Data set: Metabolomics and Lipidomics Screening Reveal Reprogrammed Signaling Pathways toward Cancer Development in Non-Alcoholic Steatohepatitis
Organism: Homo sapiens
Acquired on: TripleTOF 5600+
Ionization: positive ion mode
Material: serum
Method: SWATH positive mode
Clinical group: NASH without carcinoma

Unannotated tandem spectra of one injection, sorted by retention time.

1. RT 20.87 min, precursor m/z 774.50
large (over 50%):
758.5670, 759.5715
medium (10 to 50%):
184.0731, 760.5800, 761.5851
small (up to 10%):
185.0767, 737.4503, 738.4555, 739.4573, 756.5424, 762.5896, 766.5667, 767.4932, 767.5746, 768.5815, 769.5931, 770.5024, 772.5379

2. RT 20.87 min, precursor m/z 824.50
large (over 50%):
184.0729, 808.5843, 810.6041, 811.6120, 820.5274, 822.5392
medium (10 to 50%):
739.5157, 763.4635, 800.5505, 804.5400, 805.5473, 806.5599, 807.5570, 809.5857, 812.5218, 812.6309, 818.6003, 821.5267

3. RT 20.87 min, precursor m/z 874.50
large (over 50%):
855.5396, 856.5420
medium (10 to 50%):
599.5059, 627.5335, 739.5041, 796.5331, 850.5499, 851.5479, 853.5928, 854.5716, 857.5513, 858.5757, 859.5458, 860.6271, 861.5978, 865.5277, 870.5275, 872.5502

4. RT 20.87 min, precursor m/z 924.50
large (over 50%):
543.2983, 627.5305, 628.5377, 739.5215, 796.5183, 887.5673, 900.5851, 904.5687, 905.4714, 907.6706, 909.5255, 910.5273, 911.4051, 912.6533, 915.3914, 917.5370, 919.6028, 922.5314

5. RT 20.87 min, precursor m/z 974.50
large (over 50%):
503.3252, 527.3180, 528.3276, 529.3346, 541.2766, 543.2861, 739.5210, 796.5279, 951.4630, 955.6425, 963.6498, 965.4830, 966.6410, 967.6785, 969.6133, 970.5088, 971.6317, 974.5134

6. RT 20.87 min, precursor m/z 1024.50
large (over 50%):
527.3051, 541.2592, 543.2839, 569.3013, 739.5149, 740.5159, 1000.6936, 1001.6544, 1003.6907, 1005.6457, 1007.6381, 1010.6457, 1012.6405, 1014.6315, 1015.6545, 1016.6042, 1016.7209, 1022.6798

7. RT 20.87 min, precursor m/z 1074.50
large (over 50%):
739.5254, 796.5263
medium (10 to 50%):
565.2809, 571.3207, 589.3243, 602.3085, 605.2384, 740.5163, 822.5256, 1051.6890, 1053.4745, 1057.5343, 1061.5962, 1061.6564, 1064.7031, 1067.8270, 1071.4951, 1072.6100

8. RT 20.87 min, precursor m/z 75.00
large (over 50%):
59.0486
medium (10 to 50%):
53.0014, 61.0275
small (up to 10%):
51.0224, 53.0399, 55.0555, 56.0476, 58.0243, 58.8743, 60.0481, 60.0807, 65.0352, 69.0435, 70.0644, 72.0787

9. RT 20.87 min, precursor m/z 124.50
large (over 50%):
59.0479, 118.0858
medium (10 to 50%):
55.0537, 58.0649, 59.0722, 65.0372, 67.0525, 72.0792, 73.0641, 91.0530, 93.0343, 106.0638, 108.0777, 119.0543, 121.0281, 121.0882, 122.0979
small (up to 10%):
80.0518

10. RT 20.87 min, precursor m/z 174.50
large (over 50%):
158.1543
medium (10 to 50%):
73.0654, 91.0554, 93.0704, 102.0924, 135.0457, 135.1090, 143.0818, 145.0856, 149.0250, 152.1430, 153.0807, 157.0795, 161.0993, 162.1149, 163.0389, 170.0993, 172.1048

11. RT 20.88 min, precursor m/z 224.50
large (over 50%):
149.0244, 205.1600
medium (10 to 50%):
93.0685, 95.0841, 119.0840, 121.1007, 129.0675, 131.0845, 133.1007, 159.0663, 167.1098, 177.0579, 193.1589, 195.1263, 205.1027, 207.1670, 217.1093, 220.1793

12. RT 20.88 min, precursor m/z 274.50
large (over 50%):
149.0226
small (up to 10%):
57.0705, 67.0551, 81.0716, 95.0856, 121.0283, 121.1007, 123.1164, 135.1179, 150.0270, 205.0847, 245.2278, 249.1843, 251.1946, 254.2459, 256.2986, 257.3011, 270.2796

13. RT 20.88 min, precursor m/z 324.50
large (over 50%):
147.0808, 199.1677, 285.2286, 304.3010, 317.1129, 319.2797
medium (10 to 50%):
57.0687, 83.0849, 112.8927, 119.0851, 151.0943, 201.1503, 283.1774, 305.2009, 305.2949, 313.2421, 317.2436, 320.2869

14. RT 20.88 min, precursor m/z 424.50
large (over 50%):
357.2799, 375.2896, 393.3023, 413.3102, 415.2824
medium (10 to 50%):
129.0190, 185.0808, 315.2672, 333.2788, 347.2903, 359.2899, 377.3049, 387.3196, 389.3346, 401.3050, 407.3323, 415.3468, 421.3374

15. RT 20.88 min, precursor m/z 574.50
large (over 50%):
557.3670, 559.4714, 571.3390, 572.3420
medium (10 to 50%):
279.2330, 515.3721, 517.3893, 535.3997, 550.6257, 551.3590, 553.4113, 555.3646, 558.3742, 560.4083, 560.4731, 561.4860, 563.3334, 567.2863

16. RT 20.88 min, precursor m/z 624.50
large (over 50%):
610.1810, 615.4393, 617.4489, 619.4755
medium (10 to 50%):
355.0672, 601.4642, 603.3917, 605.4192, 607.4394, 609.4493, 611.1750, 611.3243, 612.1814, 613.4174, 616.4346, 618.4523, 620.4891, 621.4222

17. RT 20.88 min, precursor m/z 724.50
large (over 50%):
184.0714, 701.5551, 702.5588
medium (10 to 50%):
680.4380, 703.5648
small (up to 10%):
185.0755, 540.4695, 664.4611, 665.4630, 681.4425, 682.4387, 683.5482, 704.5625, 708.4816, 711.4798, 713.5025, 715.5730, 716.5516

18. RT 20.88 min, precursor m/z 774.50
large (over 50%):
758.5679, 759.5721
medium (10 to 50%):
184.0725, 760.5809, 761.5859
small (up to 10%):
185.0763, 737.4495, 738.4530, 739.4548, 754.5446, 762.5895, 766.5716, 767.5014, 768.5905, 769.5890, 770.5138, 771.5060, 772.5797

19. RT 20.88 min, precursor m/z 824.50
large (over 50%):
184.0722, 808.5844, 810.5981, 811.6123, 820.5235, 822.5392
medium (10 to 50%):
763.4572, 800.5367, 804.5483, 805.5494, 806.5652, 807.5589, 809.5840, 812.5311, 812.6033, 818.6024, 821.5256
small (up to 10%):
801.5665

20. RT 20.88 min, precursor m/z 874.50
large (over 50%):
855.5490, 856.5673
medium (10 to 50%):
627.5410, 739.5125, 740.5025, 796.5308, 850.5855, 852.5698, 854.5278, 857.5629, 858.5562, 859.5328, 860.5569, 862.5477, 864.5667, 867.5198, 870.5439, 872.5234

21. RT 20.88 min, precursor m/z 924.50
large (over 50%):
543.2932, 627.5400, 628.5382, 739.5191, 741.5168, 796.5265, 900.5755, 901.5388, 903.5114, 904.4706, 905.4718, 906.2698, 911.6370, 913.5011, 919.4698, 919.6049, 921.6051, 922.0182

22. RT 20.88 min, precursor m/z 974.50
large (over 50%):
489.3658, 505.3205, 525.2986, 527.3152, 543.2706, 561.3007, 739.5205, 796.5105, 951.5948, 952.5593, 953.6576, 956.5416, 958.5337, 963.4483, 964.4735, 964.7094, 965.7551, 966.6908

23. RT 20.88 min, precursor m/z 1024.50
large (over 50%):
543.2908, 565.2711, 739.5092
medium (10 to 50%):
545.2935, 547.3380, 551.3133, 740.5173, 1003.5359, 1004.6154, 1005.6256, 1008.6021, 1009.5831, 1009.6922, 1012.6400, 1016.6611, 1017.6784, 1018.0875, 1018.6278

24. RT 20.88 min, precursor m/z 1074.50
large (over 50%):
595.3553, 739.5017, 740.5013, 796.5162, 1052.7941, 1054.6895, 1057.6372, 1059.6450, 1061.5823, 1061.7994, 1063.4757, 1064.7518, 1068.6525, 1071.4956, 1071.6779, 1072.7493
medium (10 to 50%):
571.3307, 1072.6659

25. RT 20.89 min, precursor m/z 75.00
large (over 50%):
59.0499
medium (10 to 50%):
53.0021, 61.0364, 69.0449
small (up to 10%):
50.0175, 51.0245, 52.0286, 53.0400, 56.0506, 57.0636, 60.0526, 60.0823, 62.0169, 65.0376, 67.0513, 67.9919, 70.0683, 72.0815

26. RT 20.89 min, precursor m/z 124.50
large (over 50%):
59.0486, 118.0855
medium (10 to 50%):
55.0547, 58.0662, 65.0389, 72.0805, 73.0651, 77.0391, 79.0532, 91.0552, 93.0599, 106.0662, 108.0810, 114.0899, 119.0861, 120.0795, 121.0271, 122.0949

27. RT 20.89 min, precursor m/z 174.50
large (over 50%):
158.1554
medium (10 to 50%):
81.0706, 102.0915, 107.0504, 131.0899, 135.0460, 135.1155, 146.0644, 149.0241, 158.0973, 159.0808, 162.1145, 163.0391
small (up to 10%):
57.0698, 91.0559, 151.1138, 159.1600, 170.0982

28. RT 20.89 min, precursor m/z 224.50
large (over 50%):
149.0226, 205.1578
medium (10 to 50%):
77.0384, 79.0537, 91.0526, 93.0697, 107.0859, 129.0663, 131.0848, 135.0806, 145.1011, 149.0946, 159.0650, 163.1475, 203.1411, 206.1601, 219.1735, 220.1810

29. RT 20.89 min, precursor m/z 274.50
large (over 50%):
149.0218
medium (10 to 50%):
150.0263
small (up to 10%):
57.0690, 67.0530, 81.0697, 95.0853, 107.0780, 121.0272, 121.0985, 135.1139, 205.0844, 235.1673, 249.1872, 254.2468, 256.3006, 259.2093, 263.2391, 270.2788

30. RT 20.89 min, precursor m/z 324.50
large (over 50%):
111.1147, 147.0773, 151.0947, 199.1676, 304.2990, 317.2445, 319.2844
medium (10 to 50%):
91.0530, 133.0990, 161.1293, 201.1487, 267.2141, 281.2432, 301.1340, 309.2261, 314.2742, 317.1090, 319.2259

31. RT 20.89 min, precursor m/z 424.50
large (over 50%):
357.2797, 375.2922, 377.3074, 387.3133, 389.3259, 401.2988, 403.3470, 413.3077, 415.2849
medium (10 to 50%):
129.0175, 185.0808, 329.1613, 333.2804, 359.2933, 393.3021, 405.3279, 414.3098, 419.3164

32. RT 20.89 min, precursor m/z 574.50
large (over 50%):
557.3716, 559.4709, 571.3448
medium (10 to 50%):
279.2320, 517.3879, 519.4031, 535.3984, 550.6313, 551.3643, 553.4108, 555.3640, 558.3680, 561.3926, 561.4864, 563.3299, 567.2875, 570.4523, 572.3426

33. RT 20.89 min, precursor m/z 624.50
large (over 50%):
610.1867, 615.4413, 617.4577, 619.4821, 620.4883, 621.4544
medium (10 to 50%):
355.0712, 356.0736, 601.4229, 603.4657, 605.4311, 607.4494, 609.2898, 609.4580, 611.1868, 612.1840, 616.4418, 618.4716

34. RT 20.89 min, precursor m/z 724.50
large (over 50%):
184.0717, 701.5575, 702.5615
medium (10 to 50%):
185.0764, 680.4391, 703.5648
small (up to 10%):
540.4697, 556.4575, 664.4647, 681.4464, 682.4524, 704.5654, 708.4793, 711.4836, 713.4883, 716.5542, 718.5507, 720.5592

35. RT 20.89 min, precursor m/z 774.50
large (over 50%):
758.5676, 759.5724
medium (10 to 50%):
184.0715, 760.5805, 761.5884
small (up to 10%):
185.0746, 737.4533, 738.4528, 739.4641, 762.5922, 766.5731, 767.4851, 767.5633, 768.5826, 769.5845, 770.5089, 771.5146, 772.5549

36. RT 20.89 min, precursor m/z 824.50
large (over 50%):
184.0725, 808.5875, 809.5915, 810.6036, 811.6089, 820.5299, 822.5423
medium (10 to 50%):
763.4713, 800.5467, 801.5457, 804.5509, 806.5642, 807.5679, 812.5316, 812.6317, 816.5930, 818.6068, 821.5390

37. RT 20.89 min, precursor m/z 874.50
large (over 50%):
739.5162, 855.5514, 856.5580, 859.5318, 869.5432, 872.5470
medium (10 to 50%):
599.5091, 603.5355, 627.5361, 796.5124, 850.5425, 850.6397, 851.6328, 854.5077, 854.6196, 857.5229, 858.5271, 861.5405

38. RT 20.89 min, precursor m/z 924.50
large (over 50%):
527.3132, 627.5355, 739.5115, 740.5281, 900.5789, 902.5245, 905.5542, 909.5447
medium (10 to 50%):
489.3481, 491.3215, 501.2648, 505.3259, 533.2610, 628.5491, 901.5942, 907.2377, 913.5768, 916.6977

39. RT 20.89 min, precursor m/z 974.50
large (over 50%):
489.3494, 491.3487, 503.3170, 505.3292, 517.3049, 525.3054, 527.3113, 529.3309, 531.3337, 739.5108, 740.5078, 952.6340, 954.9882, 956.5728, 957.7770, 964.7009, 965.7615, 971.6033

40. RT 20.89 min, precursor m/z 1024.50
large (over 50%):
541.2720, 543.2860, 739.5167, 1007.6382, 1017.6666
medium (10 to 50%):
527.3083, 547.3336, 553.3227, 561.3181, 569.2965, 573.3181, 740.5234, 1005.6930, 1006.5712, 1010.7240, 1016.6767, 1018.6861, 1019.6608

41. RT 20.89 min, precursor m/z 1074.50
large (over 50%):
609.2963, 739.5198, 796.5412, 1052.5656, 1055.6930, 1057.7787, 1061.7266, 1063.6837, 1065.6129, 1071.6263
medium (10 to 50%):
547.3063, 740.5165, 1055.6228, 1059.6874, 1060.6979, 1067.6339, 1067.7303, 1072.7789

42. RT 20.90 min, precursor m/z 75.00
large (over 50%):
59.0497
medium (10 to 50%):
53.0023, 69.0447
small (up to 10%):
51.0238, 53.0398, 55.0559, 56.0528, 57.0347, 58.8678, 60.0547, 60.0794, 61.0307, 62.0225, 65.0378, 68.0521, 70.0664, 72.0803, 73.0687

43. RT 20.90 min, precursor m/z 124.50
large (over 50%):
59.0495, 118.0873
medium (10 to 50%):
55.0527, 58.0669, 59.0724, 61.0665, 65.0396, 72.0818, 73.0663, 77.0396, 80.0504, 91.0537, 93.0664, 95.0494, 106.0693, 121.0302, 122.0311, 122.0994

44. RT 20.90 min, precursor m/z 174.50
large (over 50%):
158.1535
medium (10 to 50%):
57.0700, 135.0419, 135.1116, 149.0226, 158.0956, 159.1565, 162.1118, 170.0990, 171.1513
small (up to 10%):
77.0378, 81.0690, 91.0531, 102.0904, 128.0592, 133.0663, 150.0270, 160.0873

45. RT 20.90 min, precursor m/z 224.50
large (over 50%):
149.0226, 205.1595
medium (10 to 50%):
67.0541, 81.0686, 91.0535, 93.0703, 95.0843, 107.0856, 121.0999, 145.0990, 149.0952, 159.0678, 161.1328, 163.1490, 206.1594, 207.1694, 219.1745, 220.1820

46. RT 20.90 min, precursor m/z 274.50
large (over 50%):
149.0228
medium (10 to 50%):
150.0260
small (up to 10%):
57.0682, 67.0528, 81.0685, 95.0838, 109.0990, 121.0268, 133.0999, 135.1180, 201.0455, 205.0854, 251.1986, 254.2474, 255.2528, 256.3007, 263.2406, 270.2790

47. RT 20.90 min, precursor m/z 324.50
large (over 50%):
147.0806, 199.1698, 304.2988, 319.2825
medium (10 to 50%):
57.0701, 69.0698, 81.0694, 91.0550, 111.1169, 149.0212, 151.0986, 197.9280, 253.2166, 289.2719, 301.1422, 317.1172, 317.2537, 320.2914

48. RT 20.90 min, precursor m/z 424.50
large (over 50%):
357.2793, 375.2906, 387.3135, 413.3055
medium (10 to 50%):
129.0178, 185.0807, 313.2697, 329.1625, 359.2936, 377.3070, 389.3338, 401.3120, 405.3273, 407.3227, 414.3057, 415.2783, 415.3549, 421.3384

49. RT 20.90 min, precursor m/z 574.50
large (over 50%):
557.3709, 559.4703, 571.3394
medium (10 to 50%):
279.2312, 517.3868, 535.3990, 550.6233, 551.3454, 555.3613, 556.3641, 558.3718, 560.4698, 561.4841, 562.4457, 567.2811, 569.3048, 570.4471, 572.3406

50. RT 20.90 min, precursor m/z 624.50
large (over 50%):
601.4355, 610.1856, 615.4456, 617.4603, 619.4830
medium (10 to 50%):
355.0721, 603.4266, 605.4181, 607.4278, 609.4540, 611.1887, 612.1855, 613.3304, 616.4468, 618.4638, 619.4014, 620.4840, 621.3983

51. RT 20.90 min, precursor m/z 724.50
large (over 50%):
184.0717, 701.5554, 702.5588
medium (10 to 50%):
185.0756, 680.4423, 703.5640
small (up to 10%):
540.4758, 664.4675, 665.4717, 681.4453, 682.4320, 683.5466, 704.5664, 709.4701, 711.4745, 712.5027, 713.4896, 715.5535

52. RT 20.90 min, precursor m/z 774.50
large (over 50%):
758.5702, 759.5760
medium (10 to 50%):
184.0720, 760.5829, 761.5892
small (up to 10%):
185.0752, 737.4544, 738.4643, 739.4644, 754.5292, 762.5871, 766.5740, 767.4870, 768.5002, 768.5853, 769.5933, 770.5067, 772.5533

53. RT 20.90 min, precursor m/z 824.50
large (over 50%):
184.0744, 808.5887, 809.5930, 810.6083, 811.6053, 820.5328, 822.5468
medium (10 to 50%):
763.4616, 800.5594, 804.5563, 805.5562, 806.5659, 807.5650, 812.5337, 812.6327, 818.6010, 821.5266
small (up to 10%):
819.6030

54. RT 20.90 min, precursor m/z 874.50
large (over 50%):
739.5245, 855.5370, 856.5379
medium (10 to 50%):
599.5070, 796.5345, 797.5246, 850.5524, 850.6083, 851.5755, 857.5405, 858.5837, 860.5573, 861.5881, 862.6009, 866.5309, 868.5363, 872.4467, 872.5778

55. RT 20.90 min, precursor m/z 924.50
large (over 50%):
489.3526, 525.2903, 527.3101, 627.5328, 629.5533, 739.5151, 740.5137, 796.5291, 900.5707, 902.5566, 903.5284, 907.5121, 908.8031, 909.3457, 911.5650, 921.5829, 922.4853, 922.6577

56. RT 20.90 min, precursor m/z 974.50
large (over 50%):
489.3534, 505.3225, 525.3193, 527.3089, 529.3268, 543.2852, 739.5150, 961.6091, 964.6812, 969.5646
medium (10 to 50%):
503.3141, 545.2863, 960.4364, 961.3051, 963.4468, 963.5956, 965.5162, 966.6849

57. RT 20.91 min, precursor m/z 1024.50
large (over 50%):
543.2886, 739.5153, 1021.6827
medium (10 to 50%):
489.3491, 505.3267, 513.3545, 527.3187, 529.3213, 547.3322, 573.3536, 585.3033, 723.5585, 724.5264, 1004.9038, 1005.6328, 1007.5726, 1017.6695, 1019.5526

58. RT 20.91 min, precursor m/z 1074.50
large (over 50%):
567.2768, 739.5170, 796.5231, 1053.5929, 1055.6726, 1056.5950, 1057.6584, 1059.7191, 1061.5668, 1062.6168, 1063.7322, 1064.6123, 1067.2771, 1067.6594, 1068.7233, 1071.6873
medium (10 to 50%):
1061.7341, 1072.8361

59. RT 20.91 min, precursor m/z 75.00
large (over 50%):
59.0502
medium (10 to 50%):
53.0024, 61.0305
small (up to 10%):
53.0404, 54.0074, 55.0168, 55.0531, 56.0491, 58.8717, 60.0491, 60.0828, 65.0367, 67.0452, 67.9886, 69.0454, 72.0449, 72.0801, 73.0642

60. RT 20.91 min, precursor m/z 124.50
large (over 50%):
59.0488, 118.0858
medium (10 to 50%):
53.0384, 58.0659, 59.0716, 65.0371, 72.0823, 77.0370, 79.0527, 91.0530, 93.0607, 114.0905, 115.0542, 120.0806, 121.0278, 122.0944
small (up to 10%):
55.0549, 108.0790

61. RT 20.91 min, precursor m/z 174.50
large (over 50%):
158.1535
medium (10 to 50%):
79.0532, 93.0422, 107.0809, 135.0446, 135.1091, 149.0235, 159.1550, 162.1183, 170.0936, 172.1119
small (up to 10%):
57.0695, 102.0923, 105.0696, 121.0944, 158.0905, 163.1224, 169.0733

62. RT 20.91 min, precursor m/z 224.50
large (over 50%):
149.0227, 205.1581
medium (10 to 50%):
79.0526, 93.0690, 107.0836, 119.0844, 129.0661, 135.0789, 145.0995, 149.0977, 159.0647, 163.1467, 177.1264, 203.1407, 206.1577, 219.1728, 220.1780, 221.1622

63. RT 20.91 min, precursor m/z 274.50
large (over 50%):
149.0246
medium (10 to 50%):
150.0272
small (up to 10%):
57.0710, 67.0554, 69.0702, 81.0711, 95.0849, 121.0291, 133.1011, 201.0467, 205.0864, 254.2499, 255.1810, 255.2508, 256.3016, 257.3073, 263.2441, 270.2828

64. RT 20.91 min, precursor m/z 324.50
large (over 50%):
111.1176, 147.0798, 151.0970, 199.1703, 285.2440, 304.3015, 319.2801, 321.2550
medium (10 to 50%):
57.0705, 91.0561, 133.1002, 149.0253, 253.2185, 263.2371, 281.2514, 305.2994, 307.2640, 317.1139

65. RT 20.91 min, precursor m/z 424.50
large (over 50%):
413.3057
medium (10 to 50%):
129.0173, 185.0810, 313.2717, 357.2780, 359.2931, 375.2888, 377.3011, 387.3137, 389.3263, 401.3032, 403.3430, 405.3364, 411.3240, 414.3062, 415.2798, 419.3130, 421.3387

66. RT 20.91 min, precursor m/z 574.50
large (over 50%):
555.3600, 557.3731, 559.4728, 571.3382
medium (10 to 50%):
279.2320, 535.4021, 550.6284, 551.3481, 553.3271, 553.4112, 556.3655, 558.3730, 560.4741, 561.4809, 563.3183, 567.2883, 570.4470, 572.3408

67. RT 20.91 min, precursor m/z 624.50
large (over 50%):
610.1824, 611.1816, 615.4403, 617.4561, 619.4821, 621.4508
medium (10 to 50%):
355.0688, 603.4106, 605.4237, 607.4392, 609.4448, 610.4293, 612.1840, 613.4259, 614.4722, 616.4376, 618.4636, 620.4833

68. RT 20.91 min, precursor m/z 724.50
large (over 50%):
184.0719, 701.5560, 702.5599
medium (10 to 50%):
185.0760, 680.4379, 703.5630
small (up to 10%):
540.4747, 664.4630, 665.4692, 681.4379, 682.4324, 683.5446, 704.5604, 708.4726, 709.4559, 711.4843, 713.4853, 716.5464

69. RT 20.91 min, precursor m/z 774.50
large (over 50%):
758.5649, 759.5681
medium (10 to 50%):
184.0712, 760.5780, 761.5844
small (up to 10%):
185.0749, 737.4519, 738.4518, 739.4573, 762.5876, 766.5699, 767.5007, 768.5826, 769.5782, 770.5007, 770.5878, 771.5089, 772.5613

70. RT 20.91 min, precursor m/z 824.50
large (over 50%):
184.0730, 808.5856, 809.5878, 810.5997, 811.6084, 822.5395
medium (10 to 50%):
763.4590, 800.5446, 804.5369, 805.5496, 806.5690, 807.5695, 812.5505, 813.5331, 818.5922, 819.6042, 820.5285, 821.5269

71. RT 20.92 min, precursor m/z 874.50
large (over 50%):
855.5430, 856.5346
medium (10 to 50%):
599.4946, 739.5052, 740.5084, 796.5118, 797.5183, 852.5435, 853.5556, 854.5203, 857.5513, 858.6640, 859.5455, 860.6158, 861.5129, 867.5071, 869.5566, 870.5610

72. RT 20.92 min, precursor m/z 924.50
large (over 50%):
627.5328, 739.5151, 905.4896, 907.5411, 909.5752, 922.6709
medium (10 to 50%):
487.3365, 505.3214, 513.3517, 527.3205, 543.2864, 628.5359, 798.5273, 903.5795, 904.1151, 906.5101, 917.5600, 920.4500

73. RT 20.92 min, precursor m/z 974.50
large (over 50%):
489.3585, 503.3185, 505.3289, 527.3077, 529.3257, 739.5240, 956.6677
medium (10 to 50%):
506.3491, 507.3511, 509.3858, 525.3002, 563.2985, 740.5048, 958.6530, 966.6643, 967.7052, 968.6567, 972.5053

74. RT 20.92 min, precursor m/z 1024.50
large (over 50%):
543.2916, 547.3363, 551.3233, 563.3129, 739.5154, 1010.6877, 1015.6082, 1017.6519, 1018.6918, 1019.6104
medium (10 to 50%):
541.2772, 565.2827, 740.5216, 796.5283, 1003.6949, 1005.5918, 1014.5565, 1021.5784
